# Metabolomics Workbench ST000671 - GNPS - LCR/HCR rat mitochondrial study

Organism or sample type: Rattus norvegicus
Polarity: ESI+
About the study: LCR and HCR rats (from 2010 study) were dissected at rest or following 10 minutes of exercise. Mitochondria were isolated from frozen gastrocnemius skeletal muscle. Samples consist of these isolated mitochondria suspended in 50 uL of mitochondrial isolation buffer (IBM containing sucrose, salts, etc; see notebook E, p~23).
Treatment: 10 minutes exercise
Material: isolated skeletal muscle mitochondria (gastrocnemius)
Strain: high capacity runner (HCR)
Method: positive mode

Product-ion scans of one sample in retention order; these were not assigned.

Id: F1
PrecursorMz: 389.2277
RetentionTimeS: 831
m_z: [389.2295, 345.0200, 263.0176, 220.9666, 204.9724]
relInt: [100, 81, 67, 5, 4]

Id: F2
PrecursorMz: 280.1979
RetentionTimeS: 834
m_z: [280.2020, 263.1472, 220.0551, 160.0377, 159.9990, 159.0306, 158.9966, 150.0288, 149.0235, 98.9763]
relInt: [64, 29, 26, 69, 42, 63, 55, 24, 29, 100]

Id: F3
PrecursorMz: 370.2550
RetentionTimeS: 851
m_z: [370.2584, 335.2184, 309.9146, 265.9889, 107.9668, 88.1117]
relInt: [100, 5, 4, 52, 26, 14]

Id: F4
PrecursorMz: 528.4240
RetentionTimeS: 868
m_z: [528.4208, 366.1091, 102.1272, 88.1126]
relInt: [100, 3, 11, 1]

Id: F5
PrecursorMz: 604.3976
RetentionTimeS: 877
m_z: [519.2620]
relInt: [100]

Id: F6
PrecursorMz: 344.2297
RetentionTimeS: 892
m_z: [344.2249, 327.1987, 327.0786, 327.0081, 258.9875, 251.0003, 233.0341, 215.0215, 174.9915, 98.9849]
relInt: [16, 24, 82, 100, 4, 44, 5, 5, 37, 46]

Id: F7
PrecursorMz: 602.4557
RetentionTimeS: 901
m_z: [88.1135]
relInt: [100]

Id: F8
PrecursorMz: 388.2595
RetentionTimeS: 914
m_z: [388.2606, 371.3170, 371.2299, 327.9949, 327.9489, 327.8947, 177.1125, 129.0538, 102.1242, 88.1145]
relInt: [100, 57, 62, 5, 5, 35, 10, 8, 6, 14]

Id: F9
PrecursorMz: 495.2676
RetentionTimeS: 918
m_z: [495.2678, 413.2646]
relInt: [20, 100]

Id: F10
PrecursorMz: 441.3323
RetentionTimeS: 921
m_z: [441.3365, 380.9579, 261.0295, 258.9384, 243.0158, 182.9939, 102.1284, 59.0637]
relInt: [100, 50, 30, 3, 11, 15, 7, 10]

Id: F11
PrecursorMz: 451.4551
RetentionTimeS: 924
m_z: [366.1133, 352.3596, 102.1279, 88.1125, 59.0621]
relInt: [63, 83, 100, 62, 93]

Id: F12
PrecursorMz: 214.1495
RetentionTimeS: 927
m_z: [197.1282, 172.9846, 155.0822, 127.0869, 127.0407, 113.0366]
relInt: [100, 46, 23, 41, 19, 16]

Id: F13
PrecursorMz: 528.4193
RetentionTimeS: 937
m_z: [528.4254, 468.2109, 102.1282]
relInt: [100, 7, 16]

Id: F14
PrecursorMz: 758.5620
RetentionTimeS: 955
m_z: [758.5662, 184.0726]
relInt: [100, 15]

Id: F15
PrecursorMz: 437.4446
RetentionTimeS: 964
m_z: [437.4435, 377.2213, 377.1864, 256.9635, 100.1104, 88.1129]
relInt: [100, 11, 32, 59, 5, 40]

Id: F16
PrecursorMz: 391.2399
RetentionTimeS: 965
m_z: [279.1594, 261.1499, 167.0338, 149.0233]
relInt: [13, 4, 17, 100]

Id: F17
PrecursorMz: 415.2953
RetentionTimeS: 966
m_z: [379.9164, 357.1468, 356.9661, 355.1166, 354.9831, 354.9652, 354.9339, 294.9272, 256.9677, 88.1133]
relInt: [87, 35, 42, 47, 35, 40, 47, 38, 36, 100]

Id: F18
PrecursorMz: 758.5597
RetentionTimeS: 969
m_z: [758.5665, 184.0727]
relInt: [100, 14]

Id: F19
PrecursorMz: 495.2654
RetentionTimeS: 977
m_z: [495.2700, 413.2643]
relInt: [32, 100]

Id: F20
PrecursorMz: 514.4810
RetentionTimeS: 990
m_z: [514.4852, 413.2599, 100.1139, 88.1128]
relInt: [30, 40, 11, 100]

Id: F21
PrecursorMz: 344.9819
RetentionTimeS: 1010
m_z: [344.9860, 328.0849, 285.0555, 262.9782, 104.9926, 88.1113]
relInt: [100, 27, 3, 68, 16, 8]

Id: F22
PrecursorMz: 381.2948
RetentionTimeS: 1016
m_z: [381.3000, 362.9981, 320.9958, 320.9494, 320.9316, 299.0059, 260.9581, 238.9286, 218.9518, 102.1297]
relInt: [100, 7, 8, 31, 24, 6, 50, 7, 5, 5]

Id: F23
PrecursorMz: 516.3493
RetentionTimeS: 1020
m_z: [516.3503, 471.3284, 359.2167, 359.2009, 88.1092]
relInt: [100, 8, 1, 4, 1]

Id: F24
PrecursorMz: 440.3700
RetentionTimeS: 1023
m_z: [440.3691, 355.1508, 355.1255, 320.0042, 259.9405, 256.9595, 180.9796, 102.1301, 88.1142]
relInt: [100, 12, 16, 6, 55, 3, 27, 24, 21]

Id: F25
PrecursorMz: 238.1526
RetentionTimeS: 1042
m_z: [238.1550, 196.1432, 88.1141, 84.0818]
relInt: [71, 41, 100, 9]

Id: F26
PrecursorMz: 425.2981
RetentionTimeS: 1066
m_z: [425.3001, 364.9923, 364.9711, 320.9184, 59.0631]
relInt: [100, 10, 72, 5, 23]

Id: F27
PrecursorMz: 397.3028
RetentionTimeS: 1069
m_z: [397.3046, 338.9654, 256.9731, 256.9591, 216.9499, 88.1113, 59.0619]
relInt: [100, 6, 2, 3, 11, 3, 18]

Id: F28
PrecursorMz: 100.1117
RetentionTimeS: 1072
m_z: [100.1143, 83.0874, 55.0576]
relInt: [87, 87, 100]

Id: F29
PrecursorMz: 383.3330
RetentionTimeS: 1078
m_z: [383.3301, 338.9984, 322.9881, 278.9731, 218.9133, 202.9679, 174.9222, 172.9800, 130.9305, 112.9235]
relInt: [100, 20, 61, 13, 12, 13, 16, 21, 34, 21]

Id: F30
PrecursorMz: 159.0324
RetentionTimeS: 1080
m_z: [159.0317, 98.9756, 54.9909]
relInt: [16, 100, 21]
